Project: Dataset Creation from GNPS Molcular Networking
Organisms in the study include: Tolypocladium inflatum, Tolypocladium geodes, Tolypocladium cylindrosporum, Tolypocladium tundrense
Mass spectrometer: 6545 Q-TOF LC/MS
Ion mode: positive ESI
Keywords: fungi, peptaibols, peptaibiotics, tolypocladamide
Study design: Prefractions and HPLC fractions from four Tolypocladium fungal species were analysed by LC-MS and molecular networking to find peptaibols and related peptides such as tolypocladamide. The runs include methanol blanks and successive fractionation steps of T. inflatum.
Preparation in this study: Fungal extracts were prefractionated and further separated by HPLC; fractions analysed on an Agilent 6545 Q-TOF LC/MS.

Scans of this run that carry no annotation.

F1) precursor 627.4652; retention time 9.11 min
99.0552 5.83
133.0876 4.22
177.1102 2.88
266.9289 1.79
289.1523 2.50
298.1616 3.42
312.1162 2.69
419.2186 14.43
497.3860 1.31
553.3282 1.64
582.2125 3.03
589.3747 5.94
589.8878 2.66
627.4644 100.00

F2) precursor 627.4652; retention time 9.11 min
83.0844 10.10
194.1498 7.90
226.8976 5.64
257.1624 11.77
297.1537 11.22
315.1657 23.75
334.7169 7.87
390.9934 6.45
438.3271 7.12
498.2623 4.81
535.2260 9.16
609.4483 8.64
610.4516 13.78
627.4628 100.00

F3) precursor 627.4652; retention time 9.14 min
99.9871 8.33
133.0826 8.53
184.0693 9.33
242.0186 3.37
541.1262 6.28
546.3527 5.20
559.3499 4.47
560.2062 3.07
575.3713 7.01
582.1990 4.08
585.1310 4.27
585.3918 8.86
611.4739 3.12
627.4655 100.00

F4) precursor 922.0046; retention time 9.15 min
321.3619 0.72
535.2829 18.53
833.4081 11.26
915.5289 5.83
922.0090 100.00

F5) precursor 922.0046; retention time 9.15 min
58.0642 43.90
75.0030 60.94
227.9307 17.58
267.0091 56.74
432.2942 16.28
479.2942 42.65
494.2977 14.29
565.9620 100.00
621.0009 17.24
627.9858 19.32
677.9844 38.40
789.9940 23.96
791.0007 14.66
922.0073 91.85

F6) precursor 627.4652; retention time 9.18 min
58.0733 4.08
167.1444 2.84
222.1444 2.97
265.1605 4.01
501.4281 4.00
582.1487 3.66
601.9252 2.32
609.4597 1.74
611.2197 0.75
613.4032 6.96
627.4640 100.00

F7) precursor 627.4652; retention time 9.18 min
109.0630 15.08
135.0800 12.57
171.0729 14.64
194.1513 10.82
194.9062 13.26
203.0077 20.46
240.1151 12.81
242.1113 14.92
315.1628 19.19
485.2806 10.89
497.3938 13.22
554.4109 22.20
609.4595 30.88
627.4651 100.00

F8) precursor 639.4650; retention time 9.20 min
89.0603 5.45
185.0876 1.52
265.1613 2.75
316.2250 1.50
393.2423 1.01
439.1888 2.21
558.2107 1.87
580.1952 5.18
621.4468 3.52
625.4210 1.65
629.8455 1.95
639.4642 100.00

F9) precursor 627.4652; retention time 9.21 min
117.0900 2.57
127.9398 1.94
182.0877 9.53
208.1443 3.22
283.0160 5.33
465.6757 1.34
497.3861 4.85
532.3672 0.93
538.9777 3.12
546.3531 1.32
562.2703 1.78
609.4237 1.58
610.4465 4.10
627.4650 100.00

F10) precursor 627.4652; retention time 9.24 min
146.0777 7.39
170.0864 7.14
174.9671 14.43
185.0883 10.41
193.0422 18.58
315.1205 9.56
315.1658 37.77
316.1542 9.90
451.3141 14.86
460.0912 9.07
497.3869 13.02
609.4557 27.22
610.4485 10.55
627.4648 100.00

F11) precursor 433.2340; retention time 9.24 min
120.9656 35.96
197.0396 8.26
201.1604 13.17
222.1490 8.65
247.0881 24.07
281.9506 5.59
293.1844 16.19
333.1671 12.26
355.1912 7.23
415.2200 26.25
416.2206 7.02
417.2379 14.50
418.2668 5.51
433.2328 100.00

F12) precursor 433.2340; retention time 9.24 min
55.0169 4.06
84.0799 100.00
95.0833 81.59
136.9311 75.05
146.0786 50.83
154.0880 22.25
162.0354 17.64
195.0999 35.30
209.1332 22.58
222.9743 49.37
262.1489 82.03
292.1141 17.66

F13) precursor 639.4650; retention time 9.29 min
67.0145 3.83
270.1575 1.98
280.2227 1.39
281.2262 1.76
315.1634 4.03
379.7111 3.74
436.3156 1.35
493.3625 1.45
521.3622 1.59
537.8033 2.41
572.9929 0.84
607.3393 1.07
612.6983 0.97
639.4649 100.00

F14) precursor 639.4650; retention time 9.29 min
58.0419 100.00
58.0630 37.23
73.0269 25.81
82.0264 71.19
84.0801 53.12
137.0705 63.92
185.0952 81.59
195.0711 61.08
197.1586 37.84
294.2859 28.76
297.1484 26.20
546.3894 45.51
560.3152 48.75
639.4679 49.88

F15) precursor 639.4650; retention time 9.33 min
150.1282 2.04
153.0638 3.01
184.1700 4.71
241.1223 1.83
310.2140 0.80
475.3535 2.23
509.3869 3.46
582.0817 0.57
583.2980 0.88
621.4465 1.79
623.1199 2.20
623.4294 2.68
639.4659 100.00

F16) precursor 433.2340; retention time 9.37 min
155.0698 4.20
297.2395 3.51
317.1750 5.94
355.1872 3.16
372.2359 3.85
389.2390 4.41
390.2447 3.06
397.2104 27.64
398.2173 7.78
415.2227 93.85
416.2256 31.76
417.2279 8.83
433.2341 100.00

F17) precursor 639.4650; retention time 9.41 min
280.2248 0.66
281.2243 0.96
315.1579 1.97
354.2603 4.44
397.2074 2.87
493.3636 2.53
552.1473 2.03
621.4524 3.72
622.4476 1.79
639.4648 100.00

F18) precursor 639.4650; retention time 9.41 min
68.0484 52.44
95.0834 100.00
107.0189 26.22
123.0531 41.99
173.0916 23.19
247.0950 97.61
248.9777 31.13
250.9872 17.59
265.1241 27.51
297.1483 14.77
315.1665 41.65
431.0714 71.88
621.4510 29.52
622.4252 28.12

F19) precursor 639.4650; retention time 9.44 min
252.2309 1.54
253.2341 1.89
280.2277 4.40
315.1753 2.95
339.2788 1.10
463.2284 1.37
481.2236 1.90
497.2267 0.89
509.3896 1.74
575.3450 1.05
597.2501 1.05
613.3875 1.68
621.4427 1.42
639.4659 100.00

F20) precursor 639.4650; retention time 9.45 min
88.0512 1.18
199.0821 0.77
226.1162 0.81
309.0248 1.07
315.1625 0.73
330.0982 0.99
371.7029 3.45
463.2188 0.73
499.3063 3.86
509.3920 3.17
550.3240 2.11
596.1671 1.29
622.4398 1.08
639.4651 100.00

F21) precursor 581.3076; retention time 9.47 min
111.0793 9.41
131.0822 6.60
135.1155 7.90
155.0094 46.90
225.0127 12.29
226.8973 3.99
265.2523 10.64
317.0605 34.11
339.2866 100.00
340.3033 4.78
410.2966 14.39
419.2557 6.09
563.2984 13.48
581.3024 13.33

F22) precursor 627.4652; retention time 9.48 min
89.0587 92.33
112.0727 100.00
153.0647 11.33
173.0907 15.64
185.0874 35.74
194.1524 32.25
276.2057 15.22
278.1500 60.40
297.1544 56.64
315.1758 72.80
344.1609 27.61
448.7810 33.30
471.2943 49.66
569.3650 70.46

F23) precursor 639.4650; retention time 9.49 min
89.0599 3.06
133.0830 0.55
185.0855 3.34
286.9874 0.61
403.1774 0.92
456.2901 0.66
509.3969 1.41
537.8148 1.02
578.0894 1.03
582.2325 0.89
621.4514 1.81
622.4568 1.41
639.4644 100.00

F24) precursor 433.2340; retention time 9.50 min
89.0579 18.03
194.1520 18.69
203.1414 11.58
249.1594 8.53
281.1890 24.23
337.1767 9.64
389.2437 31.23
397.2226 3.04
406.8031 11.00
415.2186 10.31
416.1497 4.20
416.2354 17.96
417.1575 13.54
433.2336 100.00

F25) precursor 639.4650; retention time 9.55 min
157.0842 3.27
297.1485 0.62
493.2653 3.87
551.3763 1.04
571.9928 3.05
604.4105 0.65
621.4514 0.57
622.4480 2.38
639.4658 100.00

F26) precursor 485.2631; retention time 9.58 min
133.0860 1.37
145.0925 1.23
146.9796 10.32
153.0906 2.87
175.0953 3.06
192.0465 2.06
339.2905 3.00
361.2710 0.59
437.2304 0.82
471.3244 0.90
485.2629 100.00

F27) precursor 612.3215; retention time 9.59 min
91.0555 15.00
104.1076 31.88
349.2470 14.44
381.1485 12.77
415.2484 5.82
463.2168 8.01
464.2184 13.94
485.2596 41.36
496.2475 18.80
544.1882 6.73
544.3374 100.00
545.0793 6.32
545.3366 57.76
602.8805 9.05

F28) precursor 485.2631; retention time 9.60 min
85.0258 4.99
146.9798 10.78
147.9827 5.66
163.1060 2.07
164.0905 9.17
235.1592 3.57
321.2386 5.26
327.2003 1.98
339.2855 12.05
340.2902 2.47
359.2036 4.78
441.2364 4.75
471.3292 3.79
485.2637 100.00

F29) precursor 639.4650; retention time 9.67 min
199.1240 1.97
315.1611 1.92
343.1809 1.20
432.7514 1.21
442.1351 1.45
503.1376 1.68
509.4018 2.07
544.4055 1.66
573.1708 1.61
601.4850 3.99
621.4556 2.61
639.4637 100.00

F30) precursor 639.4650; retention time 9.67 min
84.0419 3.72
154.0675 5.50
163.1050 11.62
167.0772 5.29
248.9714 5.12
310.2092 5.23
315.1636 31.96
461.1427 6.41
509.3887 25.61
510.3929 10.85
574.3953 5.49
621.4542 34.86
622.4552 3.90
639.4662 100.00

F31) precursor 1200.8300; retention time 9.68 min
505.3072 13.61
744.5352 4.89
1027.6787 8.78
1117.3831 3.36
1165.5640 5.68
1200.8223 100.00

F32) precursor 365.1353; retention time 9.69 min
98.9818 6.65
100.0770 5.47
163.0771 5.13
164.0772 10.42
243.0971 5.08
244.0175 0.79
249.1633 1.78
254.8950 3.97
261.1581 10.55
266.1630 1.98
336.3218 1.93
365.1353 100.00

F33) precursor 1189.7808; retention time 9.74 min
631.3992 25.90
632.4058 10.22
762.4900 13.07
763.5049 11.80
960.6358 13.37
1045.6815 100.00
1046.6365 23.25
1046.6923 71.68
1047.2660 9.69
1047.7046 6.54
1048.0646 7.31
1048.6836 24.13
1175.3605 15.82
1189.7749 63.13

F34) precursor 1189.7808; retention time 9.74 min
222.1492 78.03
547.3541 42.33
631.3996 41.02
649.4114 65.53
650.4202 75.10
762.4952 100.00
763.5020 67.97
764.4973 39.48
960.6373 91.75
961.6326 53.22
1045.6807 91.75
1045.7137 62.65
1046.6943 56.69
1182.5934 51.12

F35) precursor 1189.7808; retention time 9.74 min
194.1506 13.26
222.1469 100.00
435.2856 18.86
441.3098 15.31
473.2057 14.17
546.3582 17.70
548.3539 22.23
564.3593 42.33
613.4019 15.89
616.4124 13.15
631.4016 41.87
632.4075 55.62
649.4131 73.88
650.4192 26.68

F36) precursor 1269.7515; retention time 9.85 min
646.3696 100.00
647.3719 46.41
648.3773 7.09
1269.7456 32.84

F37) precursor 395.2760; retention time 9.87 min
58.0667 1.33
120.0874 3.17
137.1335 3.14
199.0712 2.80
266.1458 5.16
381.3112 3.77
395.2762 100.00

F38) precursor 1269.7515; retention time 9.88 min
646.3705 100.00
647.3746 27.98
648.3744 16.67
1252.1685 3.66
1269.7488 31.52

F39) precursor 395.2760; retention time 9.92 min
67.0527 100.00
69.0678 90.97
88.0772 13.64
119.0825 93.95
186.1293 32.35

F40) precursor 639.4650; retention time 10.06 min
87.0429 14.37
141.1622 3.84
189.1567 2.83
196.1444 8.35
212.1992 4.66
239.1675 4.16
240.1928 7.21
428.2210 4.63
432.7454 3.53
468.2228 2.81
511.3200 2.58
519.8158 5.98
539.2689 2.91
639.4658 100.00

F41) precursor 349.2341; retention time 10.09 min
84.0796 11.98
85.0999 20.09
149.1339 13.38
249.0811 11.72
252.9018 14.65
291.1764 8.80
293.1369 16.42
331.1873 3.51
349.2332 100.00

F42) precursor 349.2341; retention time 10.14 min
58.0667 4.80
58.9492 6.50
84.0798 18.41
90.9773 17.88
125.0957 15.11
154.0896 5.00
221.1114 27.03
349.2338 100.00

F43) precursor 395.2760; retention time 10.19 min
55.0537 2.20
116.1074 2.47
184.0724 2.49
269.1935 1.13
320.8824 0.90
395.2756 100.00

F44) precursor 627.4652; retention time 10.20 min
58.0654 9.55
133.0832 4.02
149.1337 2.63
177.1113 7.32
238.2161 4.43
256.1636 7.87
290.2581 3.46
301.1370 10.21
391.1773 4.03
527.1494 7.72
602.4454 2.35
607.3171 6.34
609.4454 9.19
627.4655 100.00

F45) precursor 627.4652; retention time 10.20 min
105.0672 44.24
112.0739 59.52
135.0520 73.00
240.0930 100.00
254.0589 61.08
520.3449 26.71
545.1122 14.17
609.4467 69.78
621.3853 11.54

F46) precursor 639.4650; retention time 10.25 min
86.0926 6.26
89.0586 6.74
104.1075 5.63
189.1598 5.89
217.1895 7.06
218.1957 3.96
296.1960 6.52
298.2040 4.30
345.2446 3.91
482.2841 5.38
508.3521 5.62
536.3854 4.00
637.3628 5.40
639.4656 100.00

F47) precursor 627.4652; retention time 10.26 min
71.0855 3.60
73.0639 3.68
153.0604 8.63
168.9332 17.88
230.1415 9.92
417.2728 5.29
422.2976 13.60
492.8266 5.94
498.2675 8.81
516.3179 3.16
581.2184 3.16
620.4232 5.00
627.4674 100.00

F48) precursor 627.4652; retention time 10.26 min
71.0854 15.70
89.0607 29.00
166.0907 17.08
172.1422 16.03
189.0146 10.47
193.0194 22.11
219.0736 18.80
224.1493 14.23
315.1631 20.50
497.3896 35.35
554.4162 18.73
610.4546 14.56
613.0517 10.79
627.4667 100.00

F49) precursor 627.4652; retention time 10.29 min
58.0667 6.45
71.0862 14.84
113.0782 8.67
153.0910 5.26
177.1104 5.01
222.1483 6.31
317.2398 11.24
414.1606 8.33
430.3321 4.50
447.2932 3.83
496.2640 3.56
611.0366 4.51
613.2668 4.41
627.4666 100.00

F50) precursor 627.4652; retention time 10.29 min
82.0252 99.61
82.0460 4.24
87.0998 34.81
124.0735 100.00
133.0993 45.75
137.0952 59.81
145.0507 50.20
297.1514 26.66
303.1329 15.53
378.8089 31.20
404.1509 52.78
609.4511 16.08

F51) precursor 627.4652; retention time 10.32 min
89.0587 13.78
177.1143 7.24
236.1479 12.49
348.7246 8.64
370.0740 3.17
497.3937 3.09
516.0104 6.71
546.9706 9.77
569.2750 4.14
609.4644 7.06
627.4655 100.00

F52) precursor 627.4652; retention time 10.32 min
133.0848 30.93
154.0681 12.45
170.0904 16.00
241.1385 15.99
267.2101 22.00
297.1535 18.21
315.1646 33.96
405.2634 11.54
448.2867 11.57
497.3861 11.54
609.4499 36.50
610.4616 11.00
612.9753 22.95
627.4638 100.00

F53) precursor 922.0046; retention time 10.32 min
848.5465 11.91
875.9997 6.77
922.0074 100.00

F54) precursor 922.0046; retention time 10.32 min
95.0082 35.64
238.9566 21.08
321.9270 11.17
394.9680 21.09
433.9450 13.11
535.2021 21.01
537.9645 18.25
636.3478 12.33
641.3318 14.77
677.9731 57.67
678.9739 19.49
691.2787 14.39
789.9933 34.74
922.0078 100.00

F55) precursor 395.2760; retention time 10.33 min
119.0833 96.00
119.1248 4.94
167.0833 70.36
253.1560 8.30
295.0323 100.00

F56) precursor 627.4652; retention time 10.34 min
87.0435 14.45
365.2316 12.68
417.2705 2.92
497.3872 9.33
538.1427 7.71
609.4506 4.48
627.4657 100.00

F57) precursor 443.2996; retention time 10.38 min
69.0699 21.96
259.1471 10.66
283.1691 4.67
333.0984 8.21
344.1988 11.49
373.1644 8.56
398.9981 7.99
427.3538 4.70
443.2977 100.00

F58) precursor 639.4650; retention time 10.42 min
59.0693 2.14
161.1170 4.19
238.2119 1.85
239.1458 1.55
294.2084 3.69
296.1970 1.90
315.1591 0.83
453.2447 2.82
522.4016 2.55
566.2791 3.69
584.2474 4.41
601.3200 0.89
621.4539 2.23
639.4647 100.00

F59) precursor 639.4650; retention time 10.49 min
221.1364 3.59
296.1916 3.97
327.2043 3.00
373.0176 5.42
503.2788 2.39
507.3637 1.82
510.3907 5.31
521.4076 1.62
528.9765 1.68
534.8345 4.88
553.1647 2.12
590.5634 0.98
621.4518 1.85
639.4668 100.00

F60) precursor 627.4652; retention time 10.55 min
417.2707 3.74
492.7745 6.12
499.3952 11.10
501.2867 4.53
608.9968 5.40
609.5369 3.66
627.4662 100.00

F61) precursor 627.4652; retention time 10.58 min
100.1118 10.74
133.0830 4.58
177.1087 21.04
503.3731 6.38
516.4443 4.79
516.4767 1.53
625.5035 2.48
627.4655 100.00

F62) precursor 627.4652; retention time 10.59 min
87.0432 24.19
110.0590 38.09
132.0394 54.10
171.0725 20.17
175.1132 22.35
226.8948 19.57
262.0795 33.33
272.1664 30.37
316.1577 34.67
498.3863 27.54
563.3947 23.23
609.4582 100.00
610.4572 21.25
627.4669 91.11

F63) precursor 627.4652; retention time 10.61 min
308.9933 6.28
313.0670 6.83
408.2269 5.78
525.2921 4.30
529.7647 2.24
609.4579 17.15
627.4664 100.00

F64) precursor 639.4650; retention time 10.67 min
72.0777 4.90
73.0625 6.31
177.0734 2.57
179.1271 3.01
212.1623 6.96
316.9988 2.47
343.2873 1.53
452.3174 2.51
459.2166 3.03
487.2932 2.22
492.8163 1.70
509.3927 1.45
566.4180 1.58
639.4653 100.00

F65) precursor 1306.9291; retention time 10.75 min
60.9215 6.81
233.0269 2.46
280.2295 4.28
689.4766 3.10
708.4973 0.82
709.4968 0.86
802.5656 0.59
933.7013 3.16
1020.7066 1.59
1231.8505 1.99
1301.3176 1.82
1304.0555 0.91
1306.9294 100.00

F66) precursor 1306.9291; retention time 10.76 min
84.0800 6.09
204.1680 3.50
252.2335 4.60
280.2264 9.71
550.3847 3.07
622.4393 2.51
689.4858 7.69
690.4955 4.11
694.0063 3.11
708.4927 3.66
821.5864 2.74
1104.7566 3.47
1235.8619 3.38
1306.9285 100.00

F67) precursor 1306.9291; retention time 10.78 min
252.2388 0.62
280.2397 3.23
604.4352 4.26
689.4828 3.10
700.7400 3.55
1103.7719 1.73
1182.7706 1.44
1232.8386 0.97
1292.1637 1.44
1306.9283 100.00

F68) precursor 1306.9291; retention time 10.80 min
526.7975 1.10
604.4254 2.83
605.4384 2.83
689.4891 2.12
782.4916 1.05
821.5895 0.56
933.6714 0.66
1002.6824 2.49
1240.5742 0.92
1265.6812 0.91
1268.9224 1.07
1302.6904 1.93
1306.9276 100.00

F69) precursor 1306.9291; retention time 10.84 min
280.2270 12.40
281.2300 2.82
689.4807 5.75
802.5690 1.44
933.6606 0.81
1301.2645 3.40
1306.9279 100.00

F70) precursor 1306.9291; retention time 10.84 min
84.0803 7.14
281.2288 3.18
458.3414 5.20
550.3840 4.96
601.4380 5.37
604.4305 3.16
689.4821 14.47
707.4901 3.03
708.4995 3.58
821.5731 2.53
947.6669 4.39
1019.7199 2.50
1226.6857 3.24
1306.9286 100.00

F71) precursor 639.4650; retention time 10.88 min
75.0417 1.03
173.0925 6.76
427.2318 1.12
509.3901 3.16
545.3466 3.70
551.4089 1.38
621.4523 1.77
622.3610 1.23
625.4427 2.27
639.4627 100.00

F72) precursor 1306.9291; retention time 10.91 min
84.0799 7.24
241.1016 8.34
600.4504 5.02
690.4753 5.49
707.4974 4.80
820.5703 7.60
904.4868 3.58
963.6377 6.00
1019.7188 4.82
1114.0432 9.13
1127.5824 4.43
1232.7898 3.81
1232.9004 4.41
1306.9240 100.00

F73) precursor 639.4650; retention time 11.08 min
80.0559 10.36
84.0826 10.42
115.9582 7.26
131.0818 17.05
153.0607 10.47
185.0880 11.96
297.1514 10.48
315.1643 9.20
316.1635 13.05
510.6732 9.00
566.4102 7.54
567.4120 8.09
621.4606 10.93
639.4656 100.00

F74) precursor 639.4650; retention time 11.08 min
72.0822 11.17
81.0681 22.25
86.0957 92.77
96.0881 100.00
97.1028 5.10
113.0594 60.35
161.0944 27.81
188.1072 22.02
224.1611 17.20
238.1121 89.11
297.1544 13.73
315.1590 44.58
548.3939 13.29
639.4578 35.60

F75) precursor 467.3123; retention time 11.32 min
80.9485 10.25
99.1168 2.74
241.1239 3.57
359.1510 4.74
366.2423 4.21
408.2903 7.93
409.3073 5.38
449.3022 3.90
467.3103 100.00

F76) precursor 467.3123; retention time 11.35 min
56.9648 19.67
161.1324 13.16
283.1678 3.90
296.2924 2.08
407.2876 5.94
423.1259 1.85
438.3151 17.59
449.2726 4.58
467.3087 100.00

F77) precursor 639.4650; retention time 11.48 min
133.0842 7.69
255.2288 9.90
347.1808 7.28
427.2387 6.59
432.2097 6.21
476.3538 12.09
524.3641 7.31
571.4167 8.59
573.4451 10.50
621.4516 6.85
623.4457 13.07
630.9616 9.72
637.6951 9.66
639.4649 100.00

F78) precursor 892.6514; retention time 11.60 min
133.0836 11.35
175.0944 11.30
215.1257 8.90
379.2310 10.38
441.2682 69.97
639.4893 25.85
712.5176 12.98
824.4805 42.33
846.9517 29.15
848.3452 43.16
863.2315 19.24
875.6309 34.50
876.6364 100.00
892.6585 97.12

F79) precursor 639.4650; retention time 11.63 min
360.2611 2.51
405.1924 16.06
420.8951 1.71
457.3445 6.20
503.7614 2.45
509.3920 2.39
510.3971 1.57
586.4294 1.28
621.4613 3.93
622.5153 1.67
624.7389 4.46
625.2184 5.47
629.9560 13.43
639.4670 100.00

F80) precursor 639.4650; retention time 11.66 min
84.0827 2.67
483.2511 0.85
510.1542 2.29
621.4515 5.10
630.4573 8.09
639.4647 100.00

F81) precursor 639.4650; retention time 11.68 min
133.0834 8.65
280.2256 2.87
303.1154 6.94
351.1711 6.21
368.1816 2.32
473.3423 5.22
506.3107 3.74
513.2903 2.93
583.3221 6.83
587.4390 4.92
588.4347 2.51
621.4514 2.27
629.9608 3.59
639.4653 100.00

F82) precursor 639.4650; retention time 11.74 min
134.0884 12.79
238.1096 8.69
442.2432 5.12
445.9934 13.10
500.4489 5.67
571.8901 4.24
581.2443 4.10
587.4259 5.54
604.4320 14.89
604.8806 9.75
610.2019 9.04
629.7781 5.30
639.4666 100.00

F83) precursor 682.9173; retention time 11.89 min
58.9600 7.17
86.0935 16.01
177.1142 7.04
385.7150 6.31
449.7386 9.58
511.3633 8.50
538.3398 6.18
549.3300 6.75
555.2768 7.13
557.8333 5.47
565.3120 14.95
589.3030 10.94
639.4866 10.38
682.9183 100.00

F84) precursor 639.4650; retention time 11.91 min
225.1485 9.64
254.1224 4.58
396.0991 1.36
471.1815 1.82
503.3073 2.31
509.2997 2.46
561.2971 1.92
621.4000 5.87
621.4429 4.18
623.4277 6.52
639.4681 100.00

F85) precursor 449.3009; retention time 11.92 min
105.1107 13.51
183.1492 31.40
234.1414 15.91
244.0810 19.76
259.1408 25.12
259.1738 1.87
273.0499 6.20
336.1143 3.83
360.8022 5.49
405.2273 3.82
449.3019 100.00

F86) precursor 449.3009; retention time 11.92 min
58.0637 83.06
70.0638 20.23
128.0797 41.72
154.9688 31.79
159.1161 67.14
167.0367 30.49
183.1495 81.05
183.1774 3.66
196.1043 60.99
217.8614 100.00
223.1081 35.74
231.1475 29.15
269.1110 24.41
361.2116 21.63

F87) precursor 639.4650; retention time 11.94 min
104.1076 2.96
177.1154 3.45
252.2345 3.27
258.1333 1.11
280.2284 3.10
409.2099 3.35
509.3855 4.40
545.1097 3.02
567.4194 0.87
600.2978 1.66
625.2336 3.52
639.4658 100.00

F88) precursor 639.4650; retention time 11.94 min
84.0796 7.14
184.0429 15.28
242.1266 18.21
298.1550 11.84
312.2273 16.66
315.1595 34.11
316.1632 21.31
336.1681 10.31
509.3958 24.50
510.3978 8.24
621.4557 15.72
622.4479 8.48
623.4373 6.51
639.4635 100.00

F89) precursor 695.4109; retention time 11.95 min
133.0841 8.46
213.0715 1.78
382.2281 3.11
388.1405 8.59
492.8164 1.15
569.8224 0.92
570.3199 6.96
576.8222 4.47
583.7513 2.45
613.3876 6.67
630.3456 6.99
695.4119 100.00

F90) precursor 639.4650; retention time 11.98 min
153.0641 1.04
171.0721 8.89
258.1919 8.41
584.3056 1.40
588.0418 9.36
624.4089 1.62
639.4636 100.00

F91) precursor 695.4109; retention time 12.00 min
57.0703 18.03
119.1236 17.63
146.9574 19.36
183.0637 10.76
184.0728 22.20
301.1757 18.58
307.2652 13.57
317.1709 16.77
345.1937 20.37
417.2172 44.56
443.2381 20.54
473.2456 26.27
639.3383 11.35
695.4095 100.00
